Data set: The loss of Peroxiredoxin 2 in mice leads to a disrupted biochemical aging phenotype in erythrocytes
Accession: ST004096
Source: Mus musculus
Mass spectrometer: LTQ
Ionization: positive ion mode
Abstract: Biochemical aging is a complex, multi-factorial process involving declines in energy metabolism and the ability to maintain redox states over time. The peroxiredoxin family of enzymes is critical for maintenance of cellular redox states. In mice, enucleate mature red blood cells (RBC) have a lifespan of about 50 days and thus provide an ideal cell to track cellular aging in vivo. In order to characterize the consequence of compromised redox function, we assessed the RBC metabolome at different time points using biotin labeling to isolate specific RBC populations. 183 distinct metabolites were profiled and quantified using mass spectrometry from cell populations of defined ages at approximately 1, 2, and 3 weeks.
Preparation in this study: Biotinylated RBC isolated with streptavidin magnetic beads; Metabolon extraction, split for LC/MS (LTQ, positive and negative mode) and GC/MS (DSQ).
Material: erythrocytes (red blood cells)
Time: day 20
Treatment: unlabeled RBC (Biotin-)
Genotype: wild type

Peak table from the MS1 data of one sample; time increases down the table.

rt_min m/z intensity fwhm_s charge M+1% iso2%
6.65 111.2 1.2e4 17 - - -
6.70 106.2 2.5e4 3 - - -
6.74 805.7 2.1e4 6 - - -
6.75 411.3 3.5e4 5 - - -
6.75 805.0 1.3e4 5 - - -
6.76 804.5 1.2e4 6 - - -
6.79 105.1 4.3e4 40 - - -
6.83 410.7 1.0e4 3 - - -
6.84 805.7 1.4e4 2 - - -
6.85 411.4 2.6e4 10 - - -
6.86 412.3 1.6e4 4 1 25 -
6.87 804.9 1.1e4 6 1 82 -
6.90 805.6 1.1e4 4 1 50 -
6.96 409.2 1.1e4 9 - - -
7.00 127.1 7.4e4 4 - - -
7.00 131.1 3.8e4 2 - - -
7.00 116.2 2.4e4 3 - - -
7.00 126.2 1.4e4 4 - - -
7.00 410.8 1.9e4 3 - - -
7.08 410.9 2.7e4 3 - - -
7.09 216.2 1.6e4 6 - - -
7.10 106.2 1.3e4 12 - - -
7.10 337.0 1.2e4 6 - - -
7.11 411.7 2.2e4 12 - - -
7.11 296.0 1.3e4 3 - - -
7.14 804.8 1.2e4 6 - - -
7.15 410.3 1.2e4 7 - - -
7.22 148.1 7.5e4 2 - - -
7.31 336.4 1.4e4 4 - - -
7.42 145.1 5.9e4 2 - - -
7.42 129.2 5.8e4 2 - - -
7.42 131.2 5.4e4 2 - - -
7.42 130.2 4.2e4 2 - - -
7.42 116.2 4.0e4 2 - - -
7.42 104.2 3.2e4 2 - - -
7.42 128.2 2.9e4 2 - - -
7.42 144.1 2.3e4 2 - - -
7.42 140.2 1.9e4 2 - - -
7.42 106.2 1.6e4 2 - - -
7.42 112.2 1.2e4 2 - - -
